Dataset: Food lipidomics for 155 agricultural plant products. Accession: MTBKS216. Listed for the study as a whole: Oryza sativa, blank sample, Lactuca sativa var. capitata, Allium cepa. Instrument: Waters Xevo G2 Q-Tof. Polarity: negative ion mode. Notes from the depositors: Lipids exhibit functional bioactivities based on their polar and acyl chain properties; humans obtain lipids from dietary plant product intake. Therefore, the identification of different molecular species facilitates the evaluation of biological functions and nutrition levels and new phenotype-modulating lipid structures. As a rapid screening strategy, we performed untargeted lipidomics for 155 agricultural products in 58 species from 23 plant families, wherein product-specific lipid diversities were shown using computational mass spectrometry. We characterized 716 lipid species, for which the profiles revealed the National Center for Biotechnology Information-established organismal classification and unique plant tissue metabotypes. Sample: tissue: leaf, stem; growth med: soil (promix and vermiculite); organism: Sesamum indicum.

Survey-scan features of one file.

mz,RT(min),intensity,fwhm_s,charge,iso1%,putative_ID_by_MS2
742.532,4.17,2.0e3,19,1,73,
1555.089,4.17,9.0e2,5,-,-,
1467.054,4.19,2.2e3,7,1,76,
941.619,4.19,1.3e3,6,-,-,
714.507,4.22,4.9e4,6,1,42,PE 34:2; C39H74NO8P [M-H]-
823.554,4.22,9.9e3,6,1,50,
747.518,4.22,5.8e3,7,1,48,
1493.064,4.22,1.6e3,6,-,-,
661.485,4.22,1.3e3,10,-,-,
840.543,4.22,1.1e3,9,1,57,
937.605,4.24,1.2e3,6,-,-,
828.575,4.27,2.0e4,12,1,49,
687.495,4.27,4.1e3,11,-,-,
1498.091,4.27,9.2e2,9,1,47,
740.523,4.29,1.2e4,10,1,44,PE 36:3; C41H76NO8P [M-H]-
749.534,4.32,2.0e4,5,1,46,PG 34:0; C40H79O10P [M-H]-
812.543,4.32,3.0e3,6,-,-,
176.844,4.32,1.5e3,7,-,-,
963.632,4.32,1.3e3,8,-,-,
191.019,4.32,1.2e3,8,-,-,
685.478,4.32,8.7e2,10,-,-,
820.554,4.37,7.5e2,8,-,-,
832.617,4.38,6.3e3,4,1,44,
713.513,4.38,2.9e3,8,-,-,
822.586,4.38,1.7e3,5,1,53,
768.553,4.38,1.1e3,11,-,-,
789.526,4.38,8.8e2,4,-,-,
799.559,4.40,7.1e3,6,1,48,
786.610,4.40,3.9e3,5,1,50,
778.561,4.40,3.8e3,6,1,42,
816.564,4.40,2.3e3,6,1,50,
854.593,4.40,2.1e3,6,1,58,
946.586,4.40,7.7e2,5,1,39,
728.519,4.40,7.6e2,5,-,-,
766.540,4.41,3.1e3,5,1,53,
1001.646,4.41,1.2e3,4,1,54,
989.636,4.43,1.3e3,7,-,-,
804.575,4.44,1.7e4,11,1,46,
951.512,4.47,2.1e5,8,1,75,
716.524,4.47,7.7e3,9,1,50,PE 34:1; C39H76NO8P [M-H]-
965.528,4.47,5.3e3,8,1,95,
989.540,4.47,1.3e3,6,-,-,
995.536,4.50,1.0e4,8,1,80,
968.510,4.50,3.8e3,8,1,60,
1065.491,4.50,3.7e3,7,1,86,
814.607,4.52,1.2e4,8,-,-,
768.599,4.52,4.2e3,8,1,66,
825.574,4.52,3.9e3,9,1,68,
806.582,4.52,2.6e3,11,-,-,
832.597,4.55,2.5e3,12,-,-,
739.526,4.55,1.1e3,12,-,-,
1011.532,4.58,1.7e4,7,1,83,
814.548,4.58,9.5e2,14,-,-,
846.626,4.60,1.8e3,6,-,-,
863.615,4.60,7.7e2,5,-,-,
830.591,4.62,1.4e4,12,1,54,PC 36:2; C44H84NO8P [M+HCOO]-
742.538,4.62,8.8e3,7,1,42,
1015.655,4.62,4.8e3,5,1,41,
768.553,4.65,4.5e3,5,-,-,
770.577,4.65,1.2e3,10,1,50,
715.523,4.66,8.0e2,6,-,-,
803.553,4.67,9.3e2,6,-,-,
802.566,4.68,1.6e3,4,-,-,
801.568,4.68,1.4e3,4,-,-,
581.524,4.68,1.3e3,5,-,-,
100.932,4.68,7.2e2,2,-,-,
581.528,4.69,1.6e3,5,-,-,
1050.531,4.69,8.3e2,5,-,-,
669.449,4.70,8.7e2,6,-,-,
820.562,4.70,7.7e2,6,-,-,
951.510,4.74,3.7e4,4,1,75,
687.553,4.74,2.3e3,6,-,-,
784.538,4.74,2.0e3,4,1,63,
968.503,4.74,2.0e3,4,1,90,
624.558,4.74,1.7e3,4,1,51,
670.563,4.74,1.6e3,3,1,35,
660.529,4.74,1.4e3,2,1,39,
818.590,4.74,1.3e3,9,1,52,
991.532,4.74,1.1e3,4,1,73,
1067.492,4.74,8.9e2,3,-,-,
966.531,4.74,8.6e2,4,-,-,
191.014,4.74,8.5e2,2,-,-,
965.523,4.74,7.9e2,3,-,-,
774.597,4.74,7.5e2,5,-,-,
828.609,4.75,3.2e3,9,1,68,
845.606,4.75,1.7e3,6,1,38,
782.609,4.75,8.9e2,8,1,53,
768.553,4.78,6.4e3,7,1,50,PE 38:3; C43H80NO8P [M-H]-
860.645,4.80,2.5e4,6,1,49,C47H90NO12-
850.617,4.80,6.7e3,7,1,57,C46H89ClNO10-
974.623,4.80,3.6e3,7,1,56,
1584.201,4.80,2.0e3,5,-,-,
741.543,4.80,1.3e3,11,-,-,
900.656,4.80,9.7e2,7,-,-,
994.482,4.80,7.2e2,7,-,-,
814.639,4.83,1.5e4,6,1,52,
877.634,4.83,8.9e3,6,1,51,
899.664,4.83,1.2e3,6,-,-,
827.583,4.83,1.2e3,7,-,-,
928.637,4.83,1.1e3,6,-,-,
856.606,4.88,5.4e3,11,1,54,
1017.682,4.88,8.3e2,4,-,-,
109.040,4.88,8.1e2,19,-,-,
690.574,4.88,8.7e2,2,-,-,
787.563,4.88,7.4e2,5,-,-,
672.578,4.89,1.8e3,5,1,64,
834.602,4.89,1.1e3,2,-,-,
671.464,4.89,8.5e2,18,1,37,
745.556,4.89,7.3e2,6,-,-,
627.584,4.90,9.2e2,3,-,-,
626.573,4.90,1.7e3,5,-,-,
873.597,4.90,7.2e2,6,-,-,
786.556,4.91,1.3e3,3,-,-,
804.566,4.91,8.9e2,5,-,-,
828.569,4.91,7.6e2,5,-,-,
450.351,4.91,1.3e3,5,-,-,
663.552,4.91,8.5e2,2,-,-,
689.565,4.92,2.0e3,3,-,-,
495.443,4.94,1.7e3,5,1,47,
935.519,4.94,2.4e3,5,1,84,
701.573,4.94,1.2e3,5,-,-,
832.606,4.95,8.3e3,8,1,45,PC 36:1; C44H86NO8P [M+HCOO]-
684.575,4.95,1.7e3,4,-,-,
702.572,4.95,1.0e3,4,1,26,
798.555,4.95,9.7e2,5,1,64,
842.635,4.97,1.3e4,5,1,55,C47H88NO11-
796.632,4.97,5.7e3,5,1,58,
859.626,4.97,4.8e3,6,1,48,
638.575,4.97,1.4e3,5,1,49,
956.613,4.99,2.1e3,5,1,74,
894.595,4.99,7.6e2,5,-,-,
158.976,4.99,7.5e2,11,-,-,
853.602,5.01,1.9e3,4,1,74,
830.601,5.01,9.6e2,3,-,-,
874.660,5.03,8.8e3,5,1,41,
954.533,5.03,2.9e3,7,-,-,
988.640,5.03,2.2e3,5,1,77,
782.572,5.03,1.9e3,4,-,-,
913.671,5.03,8.6e2,8,-,-,
997.521,5.03,8.4e2,3,-,-,
970.510,5.03,7.8e2,4,-,-,
828.655,5.04,5.2e3,5,1,59,
864.637,5.04,4.1e3,4,1,44,
870.602,5.04,8.7e2,6,-,-,
1600.230,5.04,7.3e2,5,-,-,
891.653,5.05,3.9e3,5,1,60,
100.933,5.05,1.3e3,17,-,-,
770.571,5.06,9.8e3,6,1,50,
955.528,5.06,1.9e3,7,1,36,
953.528,5.07,3.9e3,7,-,-,
967.540,5.07,1.2e3,5,1,74,
686.599,5.12,9.4e2,3,-,-,
870.625,5.12,1.7e3,8,1,39,
848.594,5.12,9.0e2,2,-,-,
800.565,5.12,8.4e2,3,-,-,
858.622,5.13,6.1e3,8,-,-,
969.528,5.13,2.9e3,12,1,72,
676.567,5.13,1.0e3,3,1,38,
703.587,5.14,1.3e3,5,-,-,
676.559,5.14,1.1e3,4,-,-,
640.587,5.14,8.4e2,4,-,-,
609.559,5.15,1.4e3,3,1,62,
883.539,5.16,2.2e3,3,1,69,
856.637,5.16,1.3e3,6,-,-,
686.591,5.16,1.1e3,2,-,-,
698.594,5.18,8.3e3,4,1,46,C41H80NO7-
715.584,5.18,6.4e3,4,1,42,
652.588,5.18,6.2e3,5,1,59,
812.573,5.18,4.3e3,4,1,63,
688.567,5.18,3.4e3,5,1,51,
178.841,5.20,2.4e3,20,-,-,
967.545,5.20,1.7e3,5,1,38,
981.554,5.22,3.0e3,4,1,58,
975.558,5.22,1.5e3,11,-,-,
977.566,5.22,1.4e3,10,-,-,
1548.116,5.22,7.6e2,5,-,-,
937.531,5.24,3.2e5,7,1,75,
951.547,5.24,9.5e3,7,1,70,
927.501,5.24,1.4e3,9,-,-,
1083.555,5.24,1.4e3,6,1,83,
928.505,5.24,1.4e3,9,-,-,
985.555,5.24,8.1e2,6,-,-,
1082.405,5.24,7.9e2,7,-,-,
1079.397,5.24,7.2e2,6,-,-,
954.525,5.27,6.7e3,10,1,79,
888.676,5.30,1.6e4,9,1,49,
842.670,5.30,8.7e3,7,1,45,C48H92NO10-
905.665,5.30,4.9e3,9,1,56,
1051.500,5.30,4.7e3,10,1,93,
1002.653,5.30,2.8e3,6,1,58,
976.549,5.30,2.6e3,9,-,-,
1003.552,5.30,1.4e3,7,1,39,
978.541,5.30,1.2e3,10,-,-,
180.841,5.30,8.9e2,36,-,-,
878.650,5.32,3.1e3,6,-,-,
1022.509,5.32,1.0e3,10,-,-,
881.643,5.32,8.4e2,10,-,-,
784.585,5.34,1.4e3,12,-,-,
814.586,5.36,5.3e3,6,1,54,
690.579,5.36,4.2e3,6,1,51,
